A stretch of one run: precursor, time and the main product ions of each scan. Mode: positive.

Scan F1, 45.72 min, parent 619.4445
193.122(1),
211.134(5),
215.125(1),
226.953(2),
229.051(1),
245.144(1),
253.081(1),
257.224(1),
279.162(1),
337.236(1),
357.159(1),
371.166(1),
383.149(1),
429.262(2),
447.348(1),
449.291(1),
617.472(1),
619.442(100)

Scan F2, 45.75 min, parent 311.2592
69.071(12),
81.075(8),
90.977(13),
93.070(17),
95.086(22),
99.082(10),
101.060(12),
101.072(14),
106.951(11),
107.087(17),
142.939(9),
193.121(8),
199.109(8),
209.119(20),
270.279(8),
309.132(13),
309.202(14),
311.256(100)

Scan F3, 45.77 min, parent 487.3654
135.118(1),
173.080(1),
199.169(1),
200.863(1),
221.966(1),
301.142(1),
305.158(1),
343.222(1),
367.284(1),
371.183(1),
399.217(1),
403.130(1),
447.343(1),
485.112(1),
485.310(1),
485.348(1),
485.381(1),
487.362(100)

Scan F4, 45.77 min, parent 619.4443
71.084(1),
202.146(1),
211.095(1),
225.110(1),
227.130(2),
233.076(1),
249.111(1),
256.126(1),
281.138(1),
305.212(1),
311.110(2),
313.273(1),
339.157(2),
371.165(2),
415.238(1),
481.315(1),
545.149(1),
619.442(100)

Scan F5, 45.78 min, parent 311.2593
73.030(8),
80.948(9),
81.070(14),
88.076(11),
95.049(12),
98.984(14),
107.968(11),
113.096(8),
142.940(16),
209.116(15),
225.043(8),
231.899(8),
247.092(11),
253.141(8),
267.129(8),
309.167(13),
309.206(11),
311.257(100)

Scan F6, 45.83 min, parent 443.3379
89.061(1),
109.065(1),
125.097(1),
133.088(1),
215.129(1),
220.974(1),
271.051(1),
275.110(1),
301.140(2),
305.210(1),
321.129(1),
331.118(1),
333.132(1),
367.339(1),
425.233(1),
441.283(3),
441.319(2),
443.336(100)

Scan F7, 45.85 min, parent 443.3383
83.085(1),
89.060(2),
95.085(2),
101.071(1),
107.969(1),
133.087(1),
195.124(1),
223.093(1),
261.131(2),
283.263(1),
301.138(1),
357.148(1),
371.190(1),
385.201(1),
400.147(1),
441.209(1),
441.358(2),
443.336(100)

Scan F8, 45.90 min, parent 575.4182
85.102(1),
89.061(1),
95.085(1),
101.072(1),
173.081(1),
232.094(1),
293.211(2),
299.258(1),
305.208(1),
307.148(1),
357.149(1),
371.163(2),
405.224(1),
413.291(1),
427.306(1),
517.271(1),
572.401(1),
575.416(100)

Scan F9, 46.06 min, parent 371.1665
73.048(15),
80.948(12),
90.977(27),
239.093(13),
259.058(13),
283.263(33),
284.268(19),
324.326(23),
328.237(13),
345.029(27),
346.036(17),
368.424(34),
369.193(16),
369.262(87),
369.299(64),
369.387(15),
369.434(25),
371.166(100)

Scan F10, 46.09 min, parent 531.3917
93.070(1),
123.116(1),
133.085(1),
183.137(1),
227.128(1),
253.142(1),
313.276(1),
329.169(1),
339.157(1),
349.183(1),
355.243(1),
363.184(1),
371.165(1),
372.229(1),
411.306(1),
529.374(1),
529.408(1),
531.389(100)

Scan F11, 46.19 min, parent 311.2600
71.085(11),
72.044(8),
80.948(10),
81.070(16),
90.977(11),
96.921(11),
101.061(12),
107.968(17),
109.103(16),
121.062(13),
142.939(18),
209.115(11),
251.094(7),
269.249(7),
309.169(8),
309.181(10),
309.217(10),
311.256(100)

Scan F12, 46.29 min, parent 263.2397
67.055(3),
95.087(3),
103.014(3),
105.069(3),
107.050(3),
113.038(3),
183.036(100),
184.039(9),
185.051(64),
189.169(3),
199.009(2),
205.083(3),
228.137(3),
230.864(2),
233.078(3),
244.093(3),
261.077(2),
261.131(10)

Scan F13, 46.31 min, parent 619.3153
109.101(2),
135.004(3),
191.027(2),
208.096(2),
211.134(5),
227.128(6),
261.134(2),
272.095(2),
287.199(2),
295.139(2),
313.273(2),
319.223(2),
341.262(2),
371.164(3),
455.339(2),
499.364(3),
617.462(2),
619.313(100)

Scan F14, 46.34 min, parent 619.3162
194.119(1),
209.086(2),
211.133(3),
227.128(3),
231.097(1),
265.103(2),
309.323(1),
319.225(2),
321.243(3),
324.186(2),
355.320(1),
365.095(1),
477.327(2),
499.361(2),
539.352(1),
617.397(2),
617.466(1),
619.313(100)

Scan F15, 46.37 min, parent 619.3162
101.071(3),
227.130(3),
243.123(2),
293.176(2),
297.281(2),
307.195(2),
315.233(2),
351.248(2),
367.246(2),
371.168(2),
397.224(3),
415.238(2),
455.230(2),
515.255(2),
617.384(2),
617.426(2),
617.482(3),
619.312(100)

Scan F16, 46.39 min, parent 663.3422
82.946(2),
219.159(2),
311.295(5),
339.159(4),
365.192(2),
371.162(2),
489.360(3),
490.353(2),
503.286(2),
519.279(2),
549.485(2),
551.508(4),
563.513(2),
661.371(3),
661.416(2),
661.456(4),
661.499(2),
663.339(100)

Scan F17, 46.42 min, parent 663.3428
85.100(2),
89.061(2),
97.068(2),
123.116(2),
195.005(7),
292.848(2),
311.146(2),
311.294(7),
339.163(3),
351.304(4),
369.308(3),
371.163(3),
489.356(4),
490.358(2),
551.333(2),
661.375(2),
661.464(2),
663.338(100)

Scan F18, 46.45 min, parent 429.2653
109.102(14),
189.017(52),
226.951(20),
301.143(99),
302.146(31),
311.295(38),
312.300(20),
316.128(15),
317.137(54),
345.151(14),
366.199(21),
371.162(29),
371.190(12),
426.220(15),
427.244(47),
427.305(45),
427.339(25),
429.262(100)

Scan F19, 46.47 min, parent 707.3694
95.085(5),
239.239(8),
240.243(6),
251.236(4),
313.273(9),
325.273(6),
425.210(4),
523.475(11),
551.329(4),
563.506(60),
564.511(77),
565.515(31),
566.518(7),
567.531(6),
568.535(7),
593.554(7),
599.503(4),
707.365(100)

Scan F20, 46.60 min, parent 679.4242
70.065(3),
101.071(3),
115.086(3),
227.126(5),
264.270(3),
351.300(7),
352.304(4),
359.031(4),
369.313(7),
371.164(7),
407.239(7),
429.263(3),
585.492(3),
677.376(3),
677.440(4),
677.464(4),
677.484(6),
679.422(100)

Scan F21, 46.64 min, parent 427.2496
81.070(3),
167.105(18),
171.005(3),
189.017(35),
231.085(3),
281.137(9),
282.141(3),
301.142(54),
302.145(11),
315.121(65),
316.124(7),
317.136(11),
365.195(16),
371.163(7),
425.216(13),
425.290(7),
425.363(3),
427.247(100)

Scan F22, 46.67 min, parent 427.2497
101.070(3),
109.101(3),
167.105(20),
171.006(4),
189.017(31),
190.019(2),
281.138(5),
301.143(49),
302.146(10),
315.122(68),
316.125(13),
317.134(3),
365.195(12),
366.199(3),
371.165(6),
425.216(7),
425.287(3),
427.247(100)

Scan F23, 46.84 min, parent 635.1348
101.070(8),
223.067(8),
283.170(6),
283.264(14),
301.059(12),
307.117(8),
310.308(5),
311.123(6),
311.255(7),
311.292(9),
357.065(7),
371.163(8),
387.137(7),
427.238(6),
467.373(8),
633.424(10),
633.457(27),
635.132(100)

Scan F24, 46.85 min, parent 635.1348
73.047(5),
105.026(5),
225.065(7),
245.138(5),
259.060(5),
266.248(5),
283.263(10),
310.310(9),
311.297(12),
355.069(10),
357.071(14),
371.163(10),
437.216(6),
467.378(8),
468.379(9),
633.419(10),
633.461(24),
635.133(100)

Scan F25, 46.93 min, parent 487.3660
80.950(1),
90.977(1),
101.071(2),
121.102(1),
245.130(2),
260.154(1),
263.129(1),
285.242(1),
316.200(1),
323.178(1),
432.242(1),
433.241(1),
447.291(1),
447.345(1),
485.109(1),
485.307(1),
485.348(2),
487.363(100)

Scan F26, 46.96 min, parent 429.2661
101.072(12),
158.964(9),
189.016(59),
231.085(8),
233.097(6),
301.142(79),
302.144(8),
303.150(7),
311.296(28),
315.121(67),
316.127(19),
317.138(47),
327.163(18),
371.163(24),
427.249(100),
427.306(45),
427.340(9),
429.264(71)

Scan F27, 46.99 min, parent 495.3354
80.947(9),
89.060(12),
95.086(11),
149.026(6),
209.077(9),
210.112(8),
251.126(6),
253.143(7),
282.182(7),
349.236(11),
357.147(9),
371.162(8),
372.172(9),
387.253(8),
438.231(7),
493.245(7),
493.314(16),
495.332(100)

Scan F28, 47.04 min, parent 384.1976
80.949(43),
88.021(50),
101.072(56),
123.082(49),
123.116(62),
217.066(39),
217.107(40),
221.096(43),
227.127(49),
231.174(48),
244.092(38),
260.057(48),
296.332(83),
299.116(54),
299.197(49),
323.183(39),
324.330(100),
382.225(41)

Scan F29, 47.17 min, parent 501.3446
101.071(5),
102.128(2),
157.088(2),
197.086(2),
215.131(2),
255.235(3),
267.126(2),
299.109(2),
365.103(2),
399.128(3),
427.306(2),
435.150(4),
437.212(2),
455.333(2),
459.308(2),
499.269(3),
499.330(2),
501.342(100)

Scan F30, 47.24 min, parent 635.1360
107.967(4),
223.063(6),
259.103(5),
283.265(9),
299.060(6),
307.152(5),
311.295(5),
355.282(5),
357.069(10),
467.373(5),
523.477(6),
632.450(5),
633.169(9),
633.321(5),
633.416(14),
633.457(29),
633.505(6),
635.132(100)

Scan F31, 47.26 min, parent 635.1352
249.146(4),
283.264(6),
287.005(4),
299.065(4),
311.299(6),
355.073(4),
356.070(5),
357.069(7),
357.147(5),
365.197(5),
371.166(7),
467.376(4),
633.330(6),
633.371(4),
633.422(5),
633.459(23),
633.501(4),
635.133(100)

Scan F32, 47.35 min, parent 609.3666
185.082(6),
263.125(4),
267.120(5),
283.263(9),
310.313(6),
311.258(5),
353.124(17),
371.166(5),
435.276(6),
441.323(11),
463.305(79),
464.306(20),
477.318(7),
606.433(8),
607.362(6),
607.424(7),
607.437(7),
609.362(100)

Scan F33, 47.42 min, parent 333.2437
80.948(3),
89.060(11),
91.054(3),
107.967(2),
215.168(2),
240.270(4),
294.205(2),
331.174(4),
331.211(100)

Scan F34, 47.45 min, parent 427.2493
101.071(9),
127.113(5),
171.008(5),
189.016(43),
281.137(22),
282.140(5),
301.142(100),
302.145(22),
309.133(6),
311.296(6),
315.122(34),
317.135(14),
365.194(34),
366.198(10),
371.164(13),
425.216(25),
425.287(9),
427.247(42)

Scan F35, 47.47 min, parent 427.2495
101.072(9),
127.111(10),
167.105(6),
171.007(7),
189.017(44),
281.137(13),
282.140(5),
301.142(100),
302.145(20),
315.121(31),
317.137(13),
357.150(5),
365.194(18),
366.200(5),
371.165(8),
425.216(16),
425.291(7),
427.247(48)

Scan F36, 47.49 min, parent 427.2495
101.071(4),
127.112(12),
171.008(4),
189.017(47),
190.021(4),
281.137(7),
301.142(100),
302.146(18),
315.122(16),
316.125(3),
317.136(9),
342.171(2),
365.196(10),
366.198(3),
371.164(4),
425.216(9),
425.289(8),
427.247(30)

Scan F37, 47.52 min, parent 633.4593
197.079(4),
213.111(4),
247.057(4),
293.137(3),
297.279(4),
310.313(4),
311.294(4),
333.240(5),
409.293(4),
427.246(7),
447.337(4),
477.318(4),
581.244(5),
631.384(4),
631.453(5),
631.475(4),
631.532(4),
633.456(100)

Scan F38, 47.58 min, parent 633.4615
80.948(3),
95.085(3),
185.123(2),
213.113(3),
271.245(3),
285.244(2),
301.210(5),
311.296(3),
333.242(4),
352.367(2),
355.154(3),
393.092(2),
409.181(3),
425.220(2),
525.191(2),
631.408(3),
631.526(3),
633.458(100)

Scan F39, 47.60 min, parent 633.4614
89.061(4),
139.149(2),
217.106(2),
243.136(3),
283.264(5),
299.147(2),
333.241(2),
355.284(2),
371.165(6),
427.245(3),
463.305(2),
631.342(2),
631.412(3),
631.438(3),
631.472(2),
631.494(2),
631.529(2),
633.458(100)

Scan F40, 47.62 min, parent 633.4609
80.948(2),
89.060(2),
165.115(2),
199.096(2),
226.954(2),
227.132(2),
269.249(3),
283.267(2),
301.213(2),
351.182(2),
379.208(2),
427.306(4),
449.296(4),
461.326(2),
485.293(2),
631.446(3),
631.531(3),
633.457(100)

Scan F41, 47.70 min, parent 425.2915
89.060(4),
127.112(6),
167.104(4),
189.017(28),
207.063(6),
281.137(12),
301.143(72),
302.145(8),
309.133(4),
315.121(21),
317.138(7),
342.169(4),
365.195(31),
366.199(9),
371.163(6),
385.182(4),
423.272(5),
425.289(100)

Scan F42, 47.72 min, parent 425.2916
127.112(3),
167.106(4),
189.017(15),
207.063(2),
273.031(2),
281.137(10),
301.142(26),
302.146(3),
309.130(3),
315.122(10),
317.138(2),
327.144(2),
365.196(20),
366.200(4),
371.164(2),
385.184(2),
423.273(2),
425.289(100)

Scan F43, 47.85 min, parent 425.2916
89.061(1),
90.977(1),
127.113(1),
167.105(2),
189.016(3),
281.138(2),
281.175(1),
301.143(7),
302.145(1),
315.122(20),
316.125(3),
365.196(5),
366.197(1),
423.200(1),
425.289(100)

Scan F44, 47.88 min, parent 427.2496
101.071(3),
167.105(5),
189.017(7),
281.136(3),
301.142(12),
302.147(2),
315.122(44),
316.125(7),
317.136(2),
365.195(5),
425.216(5),
425.289(100),
427.247(39)

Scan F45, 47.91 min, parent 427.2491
101.070(2),
167.105(6),
189.017(11),
281.137(3),
301.142(17),
302.147(4),
315.121(52),
316.125(9),
365.196(10),
366.200(2),
371.163(2),
425.217(7),
425.289(100),
427.248(52)

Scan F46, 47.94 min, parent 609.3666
101.072(4),
133.085(4),
177.112(4),
283.263(7),
310.311(6),
311.256(4),
353.122(25),
354.123(5),
371.163(5),
441.322(6),
463.306(55),
464.309(15),
606.429(6),
607.382(8),
607.421(4),
607.454(4),
607.527(4),
609.364(100)

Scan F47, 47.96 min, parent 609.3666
269.250(3),
283.265(3),
313.274(3),
335.221(3),
353.123(18),
354.126(3),
425.208(3),
437.222(3),
441.328(3),
463.306(47),
464.308(25),
465.314(3),
606.428(3),
607.356(3),
607.409(4),
607.433(4),
607.499(3),
609.364(100)

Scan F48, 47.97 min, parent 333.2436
71.087(2),
80.948(2),
81.070(2),
83.048(2),
91.054(3),
101.072(2),
240.269(5),
272.242(2),
317.172(2),
330.198(3),
331.182(3),
331.210(100),
333.242(15)

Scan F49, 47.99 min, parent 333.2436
71.086(2),
85.101(2),
88.022(4),
89.060(3),
91.054(6),
101.059(2),
121.100(2),
135.079(2),
207.102(2),
219.060(2),
247.132(3),
277.144(3),
303.121(2),
331.175(4),
331.211(100),
331.263(3),
331.282(3),
333.241(23)

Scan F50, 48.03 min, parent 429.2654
90.977(4),
101.072(9),
167.106(11),
189.017(36),
301.142(54),
302.146(9),
311.296(4),
315.121(73),
316.125(21),
317.138(77),
318.139(12),
371.162(4),
426.292(15),
427.220(5),
427.248(57),
427.304(59),
427.340(5),
429.263(100)

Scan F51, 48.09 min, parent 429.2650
101.072(6),
111.045(5),
167.106(14),
171.005(4),
189.017(36),
301.142(44),
302.145(10),
303.148(4),
315.122(100),
316.125(27),
317.137(79),
318.141(10),
371.168(5),
426.292(15),
427.247(83),
427.304(49),
427.342(8),
429.263(96)

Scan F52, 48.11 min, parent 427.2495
101.071(3),
167.105(11),
169.121(3),
171.006(3),
189.017(24),
190.019(3),
281.138(5),
301.142(33),
302.145(5),
315.122(100),
316.126(20),
317.137(31),
318.141(3),
365.195(9),
366.197(3),
425.216(10),
425.289(48),
427.248(92)

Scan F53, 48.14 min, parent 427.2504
101.071(3),
167.105(14),
171.008(2),
189.017(18),
281.138(7),
301.142(33),
302.145(5),
309.132(2),
315.122(100),
316.125(17),
317.137(28),
318.141(3),
365.194(10),
366.198(3),
371.164(2),
425.216(15),
425.289(62),
427.247(95)

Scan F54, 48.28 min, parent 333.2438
80.948(3),
91.054(7),
149.025(3),
240.270(4),
271.243(3),
331.182(3),
331.210(100),
333.243(8)

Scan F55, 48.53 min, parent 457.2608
101.071(26),
197.117(20),
301.142(31),
315.160(41),
345.131(16),
371.165(42),
371.184(16),
411.251(71),
413.268(56),
414.270(29),
415.285(14),
454.323(32),
455.188(30),
455.228(26),
455.278(72),
455.296(36),
455.334(52),
457.260(100)

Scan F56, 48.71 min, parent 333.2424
71.085(5),
91.054(7),
111.044(3),
240.270(8),
271.240(3),
277.146(3),
292.263(4),
330.202(2),
331.172(5),
331.210(100),
333.242(6)

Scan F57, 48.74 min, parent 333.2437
81.069(2),
88.022(2),
89.059(6),
91.055(5),
240.271(5),
245.108(2),
271.243(3),
331.137(3),
331.174(5),
331.210(100),
331.281(2),
333.239(8)

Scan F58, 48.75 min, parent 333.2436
88.022(4),
89.060(3),
90.976(2),
91.054(5),
93.069(2),
240.269(5),
271.243(3),
279.156(2),
305.138(2),
330.244(2),
331.174(5),
331.211(100),
333.241(9)

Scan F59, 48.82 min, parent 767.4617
195.004(16),
198.975(34),
211.094(15),
240.062(23),
309.133(54),
368.147(30),
381.153(13),
393.228(35),
394.229(17),
421.221(15),
437.217(100),
438.222(13),
509.238(26),
521.310(19),
609.328(40),
610.335(15),
625.327(17),
765.469(27)

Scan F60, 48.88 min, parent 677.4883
69.070(1),
101.072(1),
137.056(1),
191.182(1),
195.004(1),
229.105(1),
234.119(1),
264.275(1),
275.089(1),
291.192(1),
295.265(1),
349.238(1),
357.206(1),
369.309(1),
471.350(1),
675.460(2),
675.516(2),
677.485(100)

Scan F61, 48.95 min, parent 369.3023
74.096(1),
100.075(1),
101.073(3),
134.096(1),
183.065(1),
257.067(3),
285.295(1),
299.182(1),
309.169(2),
324.325(3),
327.229(2),
343.032(2),
344.035(3),
345.029(4),
367.175(3),
367.209(2),
367.248(2),
369.300(100)

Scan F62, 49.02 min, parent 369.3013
73.046(4),
91.058(1),
101.072(2),
266.999(2),
268.999(1),
283.263(1),
285.011(7),
286.009(2),
299.064(2),
326.216(1),
327.230(4),
343.033(2),
344.035(2),
345.029(5),
367.170(2),
367.210(2),
367.284(2),
369.299(100)

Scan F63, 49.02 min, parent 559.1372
73.047(7),
223.065(8),
225.043(7),
225.061(10),
268.998(5),
269.248(8),
283.047(5),
285.010(10),
287.008(14),
299.066(6),
301.058(17),
355.069(6),
357.069(19),
358.070(13),
359.066(6),
557.367(6),
557.444(8),
559.134(100)

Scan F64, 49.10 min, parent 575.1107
85.103(14),
101.072(26),
185.081(13),
195.101(18),
210.110(17),
221.114(15),
227.130(15),
291.159(14),
299.061(14),
301.215(15),
360.218(14),
363.212(14),
405.232(21),
572.385(13),
573.318(13),
573.356(17),
573.400(100),
573.439(41)

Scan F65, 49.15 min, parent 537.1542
73.047(33),
89.060(11),
223.065(49),
224.064(16),
225.043(24),
267.001(26),
281.051(11),
285.011(76),
286.010(30),
287.008(15),
299.063(36),
300.067(10),
355.071(100),
356.072(32),
357.068(20),
371.103(12),
471.345(10),
535.471(19)

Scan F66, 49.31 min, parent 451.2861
89.060(4),
211.095(3),
251.088(3),
265.141(2),
301.144(4),
315.159(10),
369.298(8),
370.205(3),
370.302(3),
371.164(5),
395.220(100),
396.223(17),
397.228(3),
413.267(12),
449.199(3),
449.294(4),
449.324(10),
451.280(3)

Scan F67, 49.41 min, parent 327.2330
90.977(7),
91.054(8),
107.967(5),
186.221(11),
229.106(7),
255.124(4),
268.265(4),
284.296(6),
289.157(7),
324.185(4),
325.163(19),
325.197(5),
325.215(11),
325.235(8),
325.274(100),
325.324(5),
327.231(38)

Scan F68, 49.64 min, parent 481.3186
89.059(15),
90.977(6),
93.071(7),
95.086(6),
133.086(10),
177.113(5),
183.062(7),
235.131(8),
239.151(5),
251.165(6),
283.177(6),
301.143(5),
307.156(8),
325.274(7),
357.151(5),
443.313(5),
479.337(12),
481.315(100)

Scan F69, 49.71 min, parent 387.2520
89.060(4),
91.055(4),
99.047(2),
101.071(5),
107.965(2),
111.043(4),
149.024(3),
191.030(4),
287.151(2),
297.333(2),
321.126(2),
327.180(3),
341.198(2),
385.152(4),
385.181(3),
385.264(3),
385.294(100),
387.249(34)

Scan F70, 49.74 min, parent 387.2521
85.101(2),
91.055(3),
101.071(4),
149.026(4),
191.029(7),
215.088(2),
296.334(6),
301.214(3),
307.156(2),
385.151(4),
385.192(2),
385.223(3),
385.294(100),
387.250(49)

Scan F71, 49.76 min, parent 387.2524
74.098(3),
91.055(3),
100.076(4),
101.072(6),
116.053(4),
149.024(9),
191.030(3),
217.105(3),
255.121(2),
296.333(6),
301.216(3),
309.172(3),
325.169(3),
385.185(3),
385.223(4),
385.258(4),
385.294(100),
387.249(76)

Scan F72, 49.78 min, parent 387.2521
71.086(4),
91.055(3),
95.086(3),
100.077(2),
101.071(3),
116.054(2),
149.024(6),
191.030(4),
296.331(5),
301.211(4),
324.329(2),
327.183(3),
345.202(2),
385.184(3),
385.198(3),
385.215(3),
385.295(100),
387.249(62)

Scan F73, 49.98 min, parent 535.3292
101.071(25),
133.089(4),
194.116(5),
207.095(5),
210.110(7),
261.044(6),
283.265(4),
293.214(4),
457.351(8),
471.240(9),
471.347(5),
479.260(12),
532.362(6),
532.393(15),
533.337(12),
533.383(12),
533.419(8),
535.327(100)

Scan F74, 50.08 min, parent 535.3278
101.071(6),
107.968(4),
209.082(3),
261.040(4),
335.256(4),
366.129(4),
421.330(3),
449.283(4),
453.266(3),
457.351(11),
466.325(3),
471.345(4),
479.261(13),
532.393(15),
533.305(6),
533.331(4),
533.381(11),
535.327(100)

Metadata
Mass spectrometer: maXis
Study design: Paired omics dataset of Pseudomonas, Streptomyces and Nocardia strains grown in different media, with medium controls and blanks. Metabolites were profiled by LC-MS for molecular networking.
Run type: blank
Dataset: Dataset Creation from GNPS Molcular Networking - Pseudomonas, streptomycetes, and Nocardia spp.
